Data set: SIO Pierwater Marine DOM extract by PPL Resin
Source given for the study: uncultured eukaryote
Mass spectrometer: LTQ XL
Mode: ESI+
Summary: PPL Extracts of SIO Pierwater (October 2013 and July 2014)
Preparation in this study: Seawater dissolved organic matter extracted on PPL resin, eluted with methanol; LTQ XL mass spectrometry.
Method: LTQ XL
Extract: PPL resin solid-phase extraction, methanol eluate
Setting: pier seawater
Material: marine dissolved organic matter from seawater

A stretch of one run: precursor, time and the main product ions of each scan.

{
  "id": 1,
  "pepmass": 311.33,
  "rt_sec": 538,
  "peak_mz": [279.153, 293.211, 251.137, 294.255, 237.115, 280.240, 283.276, 267.229, 265.259, 252.236, 269.281, 223.221, 295.176, 266.260],
  "intensity": [100, 44, 30, 28, 26, 26, 26, 24, 19, 17, 13, 12, 9, 9]
}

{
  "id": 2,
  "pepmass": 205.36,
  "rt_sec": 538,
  "peak_mz": [173.027, 187.082, 177.088, 145.115, 163.166, 161.067, 159.146, 188.207, 125.026, 162.183, 175.218, 131.062, 149.135, 190.074],
  "intensity": [100, 54, 42, 28, 27, 24, 18, 16, 15, 11, 9, 9, 9, 9]
}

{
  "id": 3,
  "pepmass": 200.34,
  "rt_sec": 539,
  "peak_mz": [182.156, 168.170, 102.106, 172.132, 171.065, 126.128, 173.156, 116.004, 185.153, 183.098, 158.138, 159.110, 167.083, 164.180],
  "intensity": [100, 90, 69, 56, 49, 32, 30, 29, 26, 25, 21, 12, 11, 10]
}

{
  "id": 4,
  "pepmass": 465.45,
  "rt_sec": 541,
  "peak_mz": [433.218, 447.243, 421.319, 405.266, 403.316, 391.313, 389.212, 377.227, 363.233, 434.252, 361.373, 407.367, 419.220, 435.404],
  "intensity": [100, 62, 37, 30, 21, 19, 9, 8, 7, 7, 7, 7, 6, 6]
}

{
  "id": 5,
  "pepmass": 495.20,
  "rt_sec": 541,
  "peak_mz": [463.292, 477.305, 435.272, 451.420, 462.254, 476.339, 421.347, 433.295, 459.393, 449.302, 445.257, 420.311, 465.287, 434.260],
  "intensity": [100, 60, 32, 29, 26, 23, 15, 13, 9, 8, 8, 7, 7, 7]
}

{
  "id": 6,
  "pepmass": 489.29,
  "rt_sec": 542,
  "peak_mz": [457.268, 471.344, 445.238, 429.200, 427.357, 413.331, 470.717, 461.394, 401.207, 453.331, 443.354, 415.430, 439.157, 357.311],
  "intensity": [100, 56, 55, 34, 20, 13, 12, 11, 10, 10, 10, 10, 9, 9]
}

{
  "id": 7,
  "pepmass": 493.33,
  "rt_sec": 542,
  "peak_mz": [461.250, 475.218, 449.397, 433.353, 419.238, 431.201, 405.279, 389.294, 447.376, 465.385, 417.277, 429.286, 462.248, 457.395],
  "intensity": [100, 60, 37, 26, 18, 14, 10, 9, 8, 7, 7, 6, 6, 6]
}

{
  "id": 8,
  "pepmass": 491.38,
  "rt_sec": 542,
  "peak_mz": [459.245, 473.260, 447.306, 431.343, 403.315, 417.381, 429.287, 460.219, 463.437, 363.365, 415.343, 455.225, 448.376, 445.333],
  "intensity": [100, 77, 36, 25, 14, 13, 12, 10, 8, 7, 7, 6, 6, 6]
}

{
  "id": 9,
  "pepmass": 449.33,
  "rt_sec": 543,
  "peak_mz": [417.193, 431.310, 405.333, 389.339, 432.362, 418.281, 375.181, 387.344, 390.321, 361.093, 373.251, 406.338, 388.323, 347.305],
  "intensity": [100, 68, 39, 31, 21, 20, 19, 16, 15, 15, 11, 10, 9, 9]
}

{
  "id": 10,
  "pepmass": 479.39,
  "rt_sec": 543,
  "peak_mz": [447.254, 461.314, 435.285, 419.285, 417.279, 405.326, 391.339, 433.216, 375.307, 403.359, 443.396, 449.379, 377.353, 321.265],
  "intensity": [100, 68, 32, 29, 18, 16, 12, 10, 9, 9, 7, 7, 6, 6]
}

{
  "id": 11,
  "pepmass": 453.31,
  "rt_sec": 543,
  "peak_mz": [435.289, 421.224, 393.315, 379.311, 409.216, 322.401, 391.208, 436.253, 422.315, 423.241, 407.318, 363.116, 425.431, 349.235],
  "intensity": [100, 66, 18, 18, 16, 11, 9, 9, 8, 8, 6, 6, 6, 5]
}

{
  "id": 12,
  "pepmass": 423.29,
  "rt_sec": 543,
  "peak_mz": [391.311, 405.265, 363.325, 379.347, 349.283, 361.356, 387.326, 406.277, 373.193, 377.399, 319.246, 395.190, 335.152, 365.266],
  "intensity": [100, 80, 36, 27, 24, 16, 12, 11, 11, 8, 7, 7, 7, 7]
}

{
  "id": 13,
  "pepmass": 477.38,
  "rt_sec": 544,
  "peak_mz": [445.270, 459.290, 433.252, 417.242, 415.351, 403.215, 441.291, 389.319, 401.339, 447.372, 373.247, 349.328, 431.252, 375.302],
  "intensity": [100, 69, 52, 26, 25, 19, 13, 11, 8, 8, 8, 7, 6, 6]
}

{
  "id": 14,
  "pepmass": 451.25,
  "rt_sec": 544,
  "peak_mz": [419.351, 433.342, 391.220, 377.330, 407.350, 363.095, 389.298, 420.252, 434.198, 418.666, 319.311, 415.388, 323.290, 423.317],
  "intensity": [100, 62, 56, 35, 24, 17, 17, 15, 13, 11, 10, 10, 9, 8]
}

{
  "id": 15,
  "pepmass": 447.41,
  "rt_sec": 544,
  "peak_mz": [415.250, 429.256, 416.368, 430.281, 403.327, 387.201, 388.290, 412.319, 373.074, 374.182, 385.274, 404.299, 359.389, 419.397],
  "intensity": [100, 63, 61, 41, 40, 24, 24, 22, 21, 15, 13, 12, 12, 10]
}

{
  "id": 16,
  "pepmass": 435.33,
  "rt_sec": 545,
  "peak_mz": [403.235, 417.275, 375.281, 404.326, 391.398, 361.272, 418.369, 373.273, 390.705, 307.384, 392.378, 362.250, 377.366, 399.365],
  "intensity": [100, 74, 31, 30, 27, 24, 19, 12, 10, 9, 9, 9, 9, 8]
}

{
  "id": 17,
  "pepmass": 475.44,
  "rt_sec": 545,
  "peak_mz": [457.389, 443.382, 431.451, 362.382, 415.265, 458.365, 413.331, 444.260, 401.384, 439.243, 447.398, 399.289, 387.323, 347.261],
  "intensity": [100, 90, 48, 30, 22, 21, 16, 14, 12, 11, 11, 11, 10, 10]
}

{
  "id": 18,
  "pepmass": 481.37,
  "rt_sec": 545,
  "peak_mz": [449.375, 463.312, 421.319, 437.287, 407.341, 419.190, 393.362, 377.313, 405.280, 445.259, 417.444, 451.426, 379.354, 353.233],
  "intensity": [100, 59, 28, 25, 24, 15, 12, 8, 8, 7, 6, 6, 6, 5]
}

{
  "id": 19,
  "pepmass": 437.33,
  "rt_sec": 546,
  "peak_mz": [405.231, 419.219, 393.271, 377.390, 406.331, 363.224, 420.305, 378.449, 375.268, 361.281, 409.368, 364.299, 350.222, 387.308],
  "intensity": [100, 68, 33, 30, 29, 20, 17, 14, 13, 11, 10, 9, 8, 8]
}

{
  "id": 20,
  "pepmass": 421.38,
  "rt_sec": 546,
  "peak_mz": [389.203, 403.247, 390.216, 404.252, 361.289, 377.218, 359.320, 347.342, 348.283, 362.308, 393.354, 345.161, 375.341, 360.368],
  "intensity": [100, 59, 56, 52, 45, 33, 22, 21, 20, 19, 18, 15, 13, 12]
}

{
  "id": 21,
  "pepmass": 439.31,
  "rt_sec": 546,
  "peak_mz": [407.204, 421.224, 379.268, 365.268, 395.348, 422.393, 377.313, 403.245, 389.159, 335.179, 363.229, 375.291, 311.247, 408.256],
  "intensity": [100, 67, 25, 17, 17, 9, 9, 9, 8, 7, 7, 7, 6, 6]
}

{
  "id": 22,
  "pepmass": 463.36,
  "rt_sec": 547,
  "peak_mz": [431.282, 445.332, 419.247, 403.284, 401.211, 389.323, 387.234, 427.329, 375.333, 433.378, 335.281, 373.252, 435.326, 359.372],
  "intensity": [100, 70, 37, 30, 20, 18, 8, 8, 8, 7, 6, 6, 6, 5]
}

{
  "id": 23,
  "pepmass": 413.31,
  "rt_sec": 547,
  "peak_mz": [381.221, 395.245, 353.274, 301.183, 339.231, 369.218, 377.354, 396.362, 363.235, 349.269, 367.224, 382.284, 385.381, 354.190],
  "intensity": [100, 73, 26, 20, 18, 15, 15, 14, 9, 8, 8, 7, 7, 7]
}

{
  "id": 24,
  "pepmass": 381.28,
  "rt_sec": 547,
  "peak_mz": [349.164, 363.236, 321.305, 337.249, 307.297, 345.215, 335.291, 353.190, 319.302, 293.345, 305.070, 351.393, 317.311, 279.284],
  "intensity": [100, 67, 35, 20, 16, 12, 11, 10, 9, 8, 7, 7, 6, 6]
}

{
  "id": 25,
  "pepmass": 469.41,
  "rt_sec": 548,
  "peak_mz": [437.257, 451.288, 409.249, 425.376, 395.254, 407.328, 433.345, 405.327, 381.302, 365.323, 337.318, 351.151, 379.305, 452.295],
  "intensity": [100, 49, 35, 25, 18, 15, 14, 9, 9, 7, 7, 7, 7, 7]
}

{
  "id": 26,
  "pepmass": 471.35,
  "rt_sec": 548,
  "peak_mz": [439.249, 453.284, 427.398, 397.373, 411.237, 343.205, 383.348, 409.338, 443.315, 395.337, 435.286, 369.145, 454.444, 425.286],
  "intensity": [100, 67, 31, 30, 28, 14, 12, 12, 11, 11, 10, 8, 8, 7]
}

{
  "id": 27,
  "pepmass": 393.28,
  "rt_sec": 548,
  "peak_mz": [361.247, 375.256, 349.271, 333.250, 319.234, 362.258, 331.344, 376.269, 305.333, 347.327, 365.242, 357.295, 329.273, 291.330],
  "intensity": [100, 67, 23, 21, 13, 11, 10, 9, 8, 8, 8, 7, 7, 7]
}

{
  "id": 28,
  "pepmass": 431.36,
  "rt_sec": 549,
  "peak_mz": [399.239, 400.371, 413.316, 414.233, 371.249, 387.339, 388.359, 358.343, 372.293, 357.360, 343.287, 401.446, 369.240, 396.212],
  "intensity": [100, 65, 63, 41, 25, 24, 19, 15, 15, 15, 10, 10, 9, 9]
}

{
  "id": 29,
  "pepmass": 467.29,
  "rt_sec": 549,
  "peak_mz": [435.231, 449.267, 407.314, 423.282, 393.348, 431.235, 405.303, 450.505, 379.296, 365.205, 437.307, 391.183, 381.282, 403.254],
  "intensity": [100, 79, 47, 33, 23, 16, 14, 10, 9, 8, 8, 8, 7, 7]
}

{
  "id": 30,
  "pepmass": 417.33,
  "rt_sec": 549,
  "peak_mz": [385.176, 399.216, 386.329, 400.334, 373.252, 357.392, 381.289, 343.364, 358.346, 344.343, 389.350, 371.302, 374.311, 355.287],
  "intensity": [100, 70, 34, 32, 28, 19, 13, 13, 12, 12, 10, 9, 9, 8]
}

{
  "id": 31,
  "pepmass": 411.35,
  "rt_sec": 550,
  "peak_mz": [379.218, 393.276, 351.188, 337.316, 394.240, 380.322, 367.226, 352.266, 375.318, 361.206, 323.244, 338.241, 365.412, 349.324],
  "intensity": [100, 70, 36, 21, 16, 14, 12, 10, 8, 7, 7, 7, 7, 6]
}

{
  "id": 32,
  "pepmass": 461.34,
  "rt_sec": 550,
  "peak_mz": [429.295, 443.220, 430.302, 417.383, 444.351, 401.197, 418.375, 399.249, 402.326, 387.393, 433.409, 416.668, 431.387, 372.363],
  "intensity": [100, 64, 41, 35, 30, 25, 14, 12, 11, 10, 9, 9, 8, 8]
}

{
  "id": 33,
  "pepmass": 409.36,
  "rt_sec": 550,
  "peak_mz": [377.248, 391.225, 349.234, 378.255, 392.263, 365.238, 366.357, 347.321, 359.259, 335.195, 381.344, 350.273, 333.320, 336.231],
  "intensity": [100, 75, 35, 28, 24, 19, 18, 16, 15, 14, 10, 10, 10, 9]
}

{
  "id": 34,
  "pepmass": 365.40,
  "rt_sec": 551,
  "peak_mz": [333.241, 347.257, 305.238, 321.237, 291.068, 348.255, 303.271, 319.204, 315.181, 334.284, 237.191, 306.239, 335.259, 277.135],
  "intensity": [100, 95, 23, 21, 20, 13, 12, 10, 10, 10, 9, 8, 7, 7]
}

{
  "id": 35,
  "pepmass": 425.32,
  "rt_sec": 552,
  "peak_mz": [393.215, 407.231, 365.270, 381.366, 408.269, 394.263, 351.221, 389.241, 363.358, 361.318, 379.341, 337.244, 375.320, 323.271],
  "intensity": [100, 72, 35, 21, 19, 15, 14, 12, 12, 9, 8, 8, 7, 7]
}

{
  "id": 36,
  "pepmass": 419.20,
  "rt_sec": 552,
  "peak_mz": [387.283, 401.187, 375.314, 359.329, 357.277, 345.263, 383.231, 402.339, 343.315, 374.651, 331.317, 391.423, 291.325, 355.210],
  "intensity": [100, 76, 28, 21, 13, 11, 10, 8, 7, 7, 6, 6, 5, 5]
}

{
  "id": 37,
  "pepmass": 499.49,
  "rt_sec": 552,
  "peak_mz": [467.279, 481.280, 439.355, 455.356, 425.244, 463.216, 482.270, 437.180, 468.238, 423.342, 440.402, 355.265, 411.225, 469.438],
  "intensity": [100, 57, 29, 24, 21, 16, 14, 12, 11, 7, 6, 6, 6, 6]
}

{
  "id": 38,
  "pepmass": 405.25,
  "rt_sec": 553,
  "peak_mz": [373.271, 387.301, 361.279, 345.302, 386.687, 388.266, 343.221, 331.273, 359.423, 317.246, 355.246, 375.267, 369.265, 341.220],
  "intensity": [100, 70, 34, 19, 18, 15, 13, 12, 12, 10, 10, 9, 9, 8]
}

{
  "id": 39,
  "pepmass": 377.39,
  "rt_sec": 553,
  "peak_mz": [345.193, 359.212, 317.354, 333.357, 360.114, 303.242, 346.234, 315.251, 331.349, 341.306, 318.245, 289.135, 319.212, 327.149],
  "intensity": [100, 75, 23, 21, 17, 14, 14, 11, 10, 10, 10, 9, 8, 8]
}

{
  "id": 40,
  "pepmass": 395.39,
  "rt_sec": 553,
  "peak_mz": [363.203, 377.246, 335.155, 378.276, 364.250, 321.358, 351.324, 336.244, 333.231, 359.251, 307.290, 291.216, 365.265, 349.373],
  "intensity": [100, 61, 35, 25, 24, 16, 16, 9, 9, 8, 8, 7, 7, 6]
}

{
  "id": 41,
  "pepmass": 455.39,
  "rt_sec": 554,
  "peak_mz": [423.232, 437.242, 395.288, 438.360, 411.302, 424.224, 381.333, 419.286, 405.291, 393.350, 367.331, 420.305, 412.257, 396.312],
  "intensity": [100, 82, 26, 23, 18, 16, 16, 12, 11, 9, 9, 8, 7, 7]
}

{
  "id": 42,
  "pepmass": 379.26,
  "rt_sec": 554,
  "peak_mz": [347.220, 361.238, 319.249, 335.078, 305.245, 291.172, 287.321, 317.225, 343.281, 315.296, 362.420, 351.234, 329.311, 275.033],
  "intensity": [100, 76, 30, 28, 13, 11, 9, 9, 8, 7, 7, 7, 6, 6]
}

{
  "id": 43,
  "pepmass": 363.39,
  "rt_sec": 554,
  "peak_mz": [345.308, 331.225, 319.287, 303.267, 346.241, 335.174, 332.154, 289.151, 287.263, 327.270, 333.231, 273.236, 290.259, 301.258],
  "intensity": [100, 91, 38, 30, 19, 18, 16, 15, 14, 10, 9, 9, 9, 7]
}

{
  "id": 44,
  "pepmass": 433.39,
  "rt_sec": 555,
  "peak_mz": [401.259, 415.287, 389.331, 373.300, 402.251, 359.292, 405.241, 416.337, 371.417, 345.292, 397.388, 388.409, 305.285, 403.283],
  "intensity": [100, 66, 43, 34, 22, 17, 16, 14, 13, 12, 10, 9, 8, 8]
}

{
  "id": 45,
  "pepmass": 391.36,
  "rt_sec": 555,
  "peak_mz": [373.273, 359.254, 360.339, 374.323, 332.309, 347.284, 317.232, 348.328, 331.263, 345.157, 363.306, 349.260, 318.289, 330.314],
  "intensity": [100, 85, 73, 54, 32, 28, 22, 22, 19, 18, 14, 13, 13, 11]
}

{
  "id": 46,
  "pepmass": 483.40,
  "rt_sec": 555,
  "peak_mz": [451.396, 465.245, 423.262, 439.370, 409.346, 421.195, 447.336, 395.305, 452.286, 407.232, 433.163, 450.768, 379.318, 453.281],
  "intensity": [100, 65, 40, 26, 19, 14, 11, 11, 10, 9, 8, 8, 7, 7]
}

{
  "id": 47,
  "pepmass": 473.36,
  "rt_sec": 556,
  "peak_mz": [441.294, 455.280, 429.430, 413.231, 437.390, 442.358, 399.334, 397.148, 456.221, 411.263, 445.282, 385.270, 427.276, 435.404],
  "intensity": [100, 61, 44, 32, 18, 18, 17, 16, 15, 14, 14, 10, 10, 9]
}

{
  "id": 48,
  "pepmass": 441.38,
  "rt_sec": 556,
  "peak_mz": [409.227, 423.263, 381.252, 424.308, 405.273, 397.403, 410.248, 367.250, 391.179, 353.282, 379.398, 395.192, 382.327, 377.278],
  "intensity": [100, 79, 24, 21, 16, 16, 15, 15, 12, 8, 7, 7, 6, 6]
}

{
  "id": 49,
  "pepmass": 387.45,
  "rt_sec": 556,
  "peak_mz": [355.310, 369.210, 327.277, 343.321, 359.252, 351.301, 313.277, 370.340, 357.256, 329.369, 295.192, 328.266, 356.314, 314.244],
  "intensity": [100, 56, 26, 24, 18, 14, 13, 12, 8, 7, 7, 7, 7, 7]
}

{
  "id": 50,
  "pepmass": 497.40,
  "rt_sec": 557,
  "peak_mz": [465.260, 479.332, 437.318, 423.321, 453.404, 461.379, 435.176, 480.403, 409.386, 447.292, 451.412, 365.296, 393.328, 433.385],
  "intensity": [100, 59, 34, 24, 22, 12, 12, 7, 7, 7, 7, 6, 6, 6]
}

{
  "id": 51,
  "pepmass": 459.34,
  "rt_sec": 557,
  "peak_mz": [427.261, 441.280, 415.294, 428.268, 442.371, 399.256, 416.314, 385.281, 423.355, 397.145, 400.343, 409.245, 431.196, 371.343],
  "intensity": [100, 63, 42, 36, 29, 19, 16, 15, 15, 14, 11, 10, 10, 8]
}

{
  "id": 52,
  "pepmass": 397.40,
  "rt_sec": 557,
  "peak_mz": [365.216, 379.220, 337.168, 353.278, 361.228, 380.285, 323.219, 366.290, 333.170, 335.257, 351.260, 347.275, 321.245, 338.245],
  "intensity": [100, 63, 29, 14, 13, 11, 11, 11, 8, 8, 7, 7, 6, 5]
}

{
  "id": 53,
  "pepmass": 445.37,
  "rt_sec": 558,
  "peak_mz": [413.339, 427.334, 414.248, 428.323, 401.274, 385.281, 386.293, 409.388, 383.427, 371.307, 402.312, 410.351, 297.169, 372.376],
  "intensity": [100, 87, 66, 58, 52, 29, 25, 22, 18, 18, 17, 16, 16, 14]
}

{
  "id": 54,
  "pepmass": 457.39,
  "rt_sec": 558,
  "peak_mz": [425.266, 439.245, 413.339, 397.273, 440.220, 421.331, 383.338, 426.259, 429.365, 407.235, 395.388, 398.261, 411.395, 369.190],
  "intensity": [100, 83, 26, 23, 17, 16, 14, 14, 9, 8, 7, 7, 7, 7]
}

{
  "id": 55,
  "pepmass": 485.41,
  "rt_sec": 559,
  "peak_mz": [453.258, 467.320, 441.325, 372.424, 454.346, 468.368, 425.379, 449.355, 423.269, 411.391, 397.420, 447.362, 355.423, 442.418],
  "intensity": [100, 54, 34, 27, 27, 21, 17, 16, 11, 8, 8, 8, 7, 7]
}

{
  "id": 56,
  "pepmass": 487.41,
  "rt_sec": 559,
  "peak_mz": [455.261, 469.289, 443.310, 427.375, 413.358, 451.284, 425.425, 456.399, 441.270, 470.444, 459.370, 411.266, 397.405, 429.294],
  "intensity": [100, 64, 47, 22, 20, 15, 14, 10, 10, 9, 9, 8, 7, 7]
}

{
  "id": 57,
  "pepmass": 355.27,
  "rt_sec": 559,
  "peak_mz": [323.235, 337.222, 295.108, 327.295, 338.184, 311.266, 309.207, 281.226, 296.211, 267.221, 313.341, 291.203, 319.302, 312.132],
  "intensity": [100, 58, 50, 37, 27, 23, 18, 18, 17, 15, 14, 11, 11, 10]
}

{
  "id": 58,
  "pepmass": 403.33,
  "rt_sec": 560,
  "peak_mz": [371.272, 385.273, 372.325, 386.342, 343.318, 359.364, 375.348, 344.274, 315.303, 360.360, 330.257, 316.269, 331.300, 367.297],
  "intensity": [100, 88, 65, 53, 35, 32, 24, 17, 15, 15, 15, 14, 13, 13]
}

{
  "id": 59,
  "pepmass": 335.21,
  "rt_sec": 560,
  "peak_mz": [303.135, 317.180, 275.276, 307.303, 261.225, 289.115, 285.188, 291.238, 299.156, 247.286, 259.207, 276.149, 293.300, 279.306],
  "intensity": [100, 59, 50, 37, 23, 22, 21, 20, 14, 14, 14, 11, 11, 11]
}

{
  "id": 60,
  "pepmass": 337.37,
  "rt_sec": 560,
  "peak_mz": [319.278, 305.140, 277.104, 263.066, 293.266, 309.206, 261.251, 291.241, 237.206, 306.370, 307.134, 249.251, 301.269, 279.038],
  "intensity": [100, 89, 35, 21, 19, 15, 14, 11, 10, 10, 10, 10, 8, 8]
}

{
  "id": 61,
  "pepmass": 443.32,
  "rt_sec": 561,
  "peak_mz": [411.257, 425.290, 412.391, 426.273, 399.313, 383.404, 407.314, 415.339, 369.390, 400.293, 393.211, 384.233, 381.189, 427.356],
  "intensity": [100, 86, 43, 37, 30, 22, 18, 16, 16, 12, 11, 11, 9, 9]
}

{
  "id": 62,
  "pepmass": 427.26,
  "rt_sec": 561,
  "peak_mz": [395.295, 409.324, 367.224, 408.655, 394.670, 383.345, 391.187, 353.196, 411.303, 365.153, 381.335, 339.242, 363.102, 377.333],
  "intensity": [100, 75, 29, 29, 24, 19, 17, 17, 11, 10, 9, 8, 8, 8]
}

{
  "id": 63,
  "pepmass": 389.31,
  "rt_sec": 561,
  "peak_mz": [357.275, 371.291, 329.212, 345.310, 361.256, 315.266, 327.305, 331.313, 359.386, 353.304, 372.327, 343.305, 301.214, 358.431],
  "intensity": [100, 79, 42, 35, 20, 16, 12, 12, 12, 11, 11, 11, 9, 8]
}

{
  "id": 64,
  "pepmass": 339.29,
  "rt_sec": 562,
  "peak_mz": [307.243, 321.329, 279.264, 265.224, 311.258, 295.284, 324.144, 281.228, 293.195, 322.296, 274.971, 289.220, 312.252, 255.224],
  "intensity": [100, 56, 52, 36, 31, 20, 17, 17, 15, 14, 9, 9, 7, 7]
}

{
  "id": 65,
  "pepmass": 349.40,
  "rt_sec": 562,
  "peak_mz": [317.264, 331.298, 289.102, 321.131, 305.255, 215.231, 275.195, 303.138, 276.292, 261.161, 332.293, 313.020, 291.284, 318.219],
  "intensity": [100, 72, 30, 23, 22, 17, 16, 14, 10, 10, 10, 10, 9, 9]
}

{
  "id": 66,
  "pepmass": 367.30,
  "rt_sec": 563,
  "peak_mz": [335.215, 349.247, 233.217, 307.255, 293.217, 323.216, 339.300, 305.343, 337.340, 249.280, 279.178, 331.319, 321.340, 317.279],
  "intensity": [100, 66, 37, 33, 33, 20, 13, 11, 10, 9, 8, 8, 8, 8]
}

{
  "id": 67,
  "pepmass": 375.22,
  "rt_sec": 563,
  "peak_mz": [343.366, 357.296, 315.175, 331.309, 347.126, 301.330, 316.306, 329.310, 358.351, 344.317, 287.217, 332.971, 313.201, 342.732],
  "intensity": [100, 92, 41, 39, 31, 26, 18, 17, 15, 14, 12, 12, 12, 11]
}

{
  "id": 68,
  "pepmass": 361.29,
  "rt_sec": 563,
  "peak_mz": [329.224, 343.250, 301.158, 333.221, 287.173, 317.328, 297.147, 315.322, 330.330, 344.287, 311.050, 318.257, 302.149, 269.209],
  "intensity": [100, 94, 78, 40, 33, 32, 22, 22, 21, 20, 19, 15, 14, 13]
}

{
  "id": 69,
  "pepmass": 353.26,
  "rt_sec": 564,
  "peak_mz": [321.206, 335.284, 293.115, 309.102, 325.255, 265.075, 307.170, 267.268, 249.200, 279.260, 295.211, 303.265, 223.084, 221.167],
  "intensity": [100, 63, 37, 28, 24, 20, 18, 17, 12, 11, 10, 10, 9, 9]
}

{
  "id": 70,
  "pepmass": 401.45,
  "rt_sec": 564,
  "peak_mz": [369.213, 383.245, 384.252, 370.211, 341.295, 357.253, 365.283, 358.286, 327.251, 242.301, 355.192, 342.272, 385.437, 372.388],
  "intensity": [100, 51, 27, 25, 17, 17, 14, 11, 10, 9, 8, 8, 8, 6]
}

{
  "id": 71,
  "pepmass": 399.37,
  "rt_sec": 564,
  "peak_mz": [367.198, 381.233, 339.234, 355.234, 325.290, 363.353, 382.226, 353.217, 311.312, 337.202, 369.316, 349.349, 371.278, 299.228],
  "intensity": [100, 75, 31, 23, 20, 19, 14, 9, 8, 8, 8, 8, 7, 7]
}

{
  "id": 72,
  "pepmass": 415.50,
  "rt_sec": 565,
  "peak_mz": [383.216, 397.237, 398.270, 384.243, 371.304, 355.252, 379.111, 356.330, 341.283, 369.190, 372.345, 342.305, 327.295, 387.448],
  "intensity": [100, 72, 38, 30, 23, 21, 18, 12, 12, 10, 10, 9, 8, 7]
}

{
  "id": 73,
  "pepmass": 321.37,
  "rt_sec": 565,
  "peak_mz": [289.169, 303.263, 261.174, 293.332, 247.235, 275.180, 290.317, 304.254, 277.228, 265.134, 271.248, 278.146, 305.699, 233.191],
  "intensity": [100, 89, 46, 29, 24, 22, 20, 18, 17, 16, 14, 14, 12, 11]
}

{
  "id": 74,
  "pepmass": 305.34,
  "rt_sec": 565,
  "peak_mz": [288.258, 273.138, 274.268, 287.163, 277.183, 245.169, 246.190, 262.255, 261.227, 233.058, 247.240, 232.152, 269.264, 278.233],
  "intensity": [100, 96, 73, 71, 60, 59, 40, 34, 27, 25, 23, 19, 18, 18]
}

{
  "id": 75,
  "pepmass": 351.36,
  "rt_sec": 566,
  "peak_mz": [319.175, 333.180, 291.211, 277.239, 307.212, 305.223, 289.266, 323.399, 275.210, 334.407, 315.247, 292.247, 306.156, 223.238],
  "intensity": [100, 79, 37, 21, 20, 12, 10, 10, 7, 7, 6, 6, 6, 6]
}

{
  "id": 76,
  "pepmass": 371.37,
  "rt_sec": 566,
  "peak_mz": [339.250, 353.240, 311.387, 297.326, 343.273, 325.189, 340.293, 329.182, 354.338, 327.214, 283.204, 321.232, 335.233, 312.314],
  "intensity": [100, 56, 35, 27, 22, 19, 17, 15, 14, 13, 12, 11, 9, 8]
}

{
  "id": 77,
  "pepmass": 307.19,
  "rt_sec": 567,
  "peak_mz": [275.156, 289.176, 247.229, 279.272, 233.045, 261.251, 290.254, 263.167, 235.126, 219.206, 277.070, 265.142, 264.204, 257.233],
  "intensity": [100, 91, 35, 31, 18, 16, 15, 14, 10, 9, 9, 7, 7, 7]
}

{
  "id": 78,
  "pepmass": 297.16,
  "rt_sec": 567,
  "peak_mz": [265.126, 279.115, 237.162, 269.268, 223.161, 251.279, 253.265, 280.259, 261.250, 254.265, 282.123, 239.283, 288.096, 225.226],
  "intensity": [100, 76, 38, 34, 23, 21, 15, 12, 10, 8, 7, 7, 7, 6]
}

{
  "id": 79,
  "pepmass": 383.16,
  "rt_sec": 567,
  "peak_mz": [351.246, 365.287, 323.247, 309.297, 339.343, 337.381, 355.312, 347.305, 279.234, 295.150, 291.350, 307.292, 281.220, 350.262],
  "intensity": [100, 61, 57, 40, 21, 14, 14, 14, 12, 11, 9, 7, 6, 6]
}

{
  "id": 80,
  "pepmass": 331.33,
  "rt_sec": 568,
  "peak_mz": [299.234, 271.189, 313.213, 303.163, 287.166, 314.219, 300.113, 289.332, 257.086, 304.285, 243.135, 275.279, 285.253, 258.204],
  "intensity": [100, 69, 64, 59, 37, 35, 32, 27, 26, 25, 20, 19, 15, 15]
}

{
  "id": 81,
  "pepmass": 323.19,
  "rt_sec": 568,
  "peak_mz": [291.225, 305.311, 263.224, 279.215, 295.118, 280.332, 293.222, 249.250, 277.263, 235.287, 251.241, 259.174, 273.235, 209.091],
  "intensity": [100, 70, 46, 35, 30, 17, 17, 16, 14, 11, 10, 10, 9, 8]
}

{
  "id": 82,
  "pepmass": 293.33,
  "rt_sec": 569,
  "peak_mz": [261.092, 275.149, 233.085, 276.174, 262.226, 265.189, 249.178, 247.119, 219.219, 251.306, 234.135, 205.142, 248.217, 243.150],
  "intensity": [100, 72, 19, 18, 14, 13, 12, 12, 9, 9, 9, 7, 7, 7]
}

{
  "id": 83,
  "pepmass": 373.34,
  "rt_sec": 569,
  "peak_mz": [341.210, 355.320, 329.325, 313.221, 337.342, 345.189, 356.274, 327.271, 299.281, 342.355, 343.330, 331.346, 314.254, 311.356],
  "intensity": [100, 56, 31, 25, 21, 18, 17, 13, 13, 10, 10, 9, 9, 8]
}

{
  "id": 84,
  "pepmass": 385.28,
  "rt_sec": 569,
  "peak_mz": [353.345, 367.249, 357.252, 325.136, 341.279, 339.417, 368.301, 311.211, 349.235, 335.194, 309.261, 354.306, 326.251, 343.146],
  "intensity": [100, 64, 34, 24, 18, 16, 13, 12, 12, 11, 10, 9, 9, 9]
}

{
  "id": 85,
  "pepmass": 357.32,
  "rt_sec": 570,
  "peak_mz": [325.283, 339.251, 297.256, 340.341, 313.147, 269.220, 321.253, 328.839, 307.108, 283.081, 211.252, 281.118, 315.162, 271.311],
  "intensity": [100, 84, 40, 34, 25, 22, 19, 18, 14, 13, 13, 12, 12, 12]
}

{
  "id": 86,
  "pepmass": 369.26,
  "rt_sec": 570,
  "peak_mz": [337.181, 351.278, 309.298, 341.325, 325.121, 310.300, 333.215, 323.400, 319.342, 281.278, 353.419, 352.256, 327.079, 265.316],
  "intensity": [100, 63, 43, 31, 15, 12, 11, 11, 11, 10, 8, 8, 7, 7]
}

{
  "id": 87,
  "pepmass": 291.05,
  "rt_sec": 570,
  "peak_mz": [259.094, 273.226, 258.280, 231.155, 272.239, 263.229, 249.183, 274.291, 247.222, 245.160, 230.162, 217.124, 232.156, 246.288],
  "intensity": [100, 73, 35, 29, 24, 23, 17, 14, 14, 14, 14, 11, 10, 9]
}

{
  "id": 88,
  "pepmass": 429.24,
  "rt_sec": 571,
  "peak_mz": [397.272, 411.303, 385.313, 369.256, 393.367, 412.288, 379.143, 355.308, 341.217, 367.298, 401.303, 383.357, 398.270, 365.301],
  "intensity": [100, 80, 31, 22, 21, 13, 13, 13, 12, 11, 10, 9, 8, 6]
}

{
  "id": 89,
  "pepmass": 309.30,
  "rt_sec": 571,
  "peak_mz": [277.124, 291.262, 278.112, 292.256, 249.186, 265.187, 236.127, 235.150, 282.275, 253.316, 245.233, 221.218, 263.150, 247.224],
  "intensity": [100, 69, 44, 41, 30, 22, 20, 18, 15, 13, 10, 9, 9, 9]
}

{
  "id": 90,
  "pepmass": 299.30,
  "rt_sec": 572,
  "peak_mz": [267.132, 281.171, 282.213, 239.031, 271.229, 268.191, 225.245, 240.128, 284.246, 255.215, 256.199, 257.232, 263.211, 285.244],
  "intensity": [100, 82, 47, 43, 42, 32, 30, 25, 22, 21, 19, 18, 17, 15]
}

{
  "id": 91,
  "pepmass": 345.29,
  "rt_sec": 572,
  "peak_mz": [313.281, 327.213, 285.171, 317.292, 301.251, 299.251, 271.164, 328.278, 314.258, 253.097, 257.290, 295.170, 227.181, 240.158],
  "intensity": [100, 87, 67, 42, 36, 32, 27, 22, 20, 17, 16, 15, 14, 12]
}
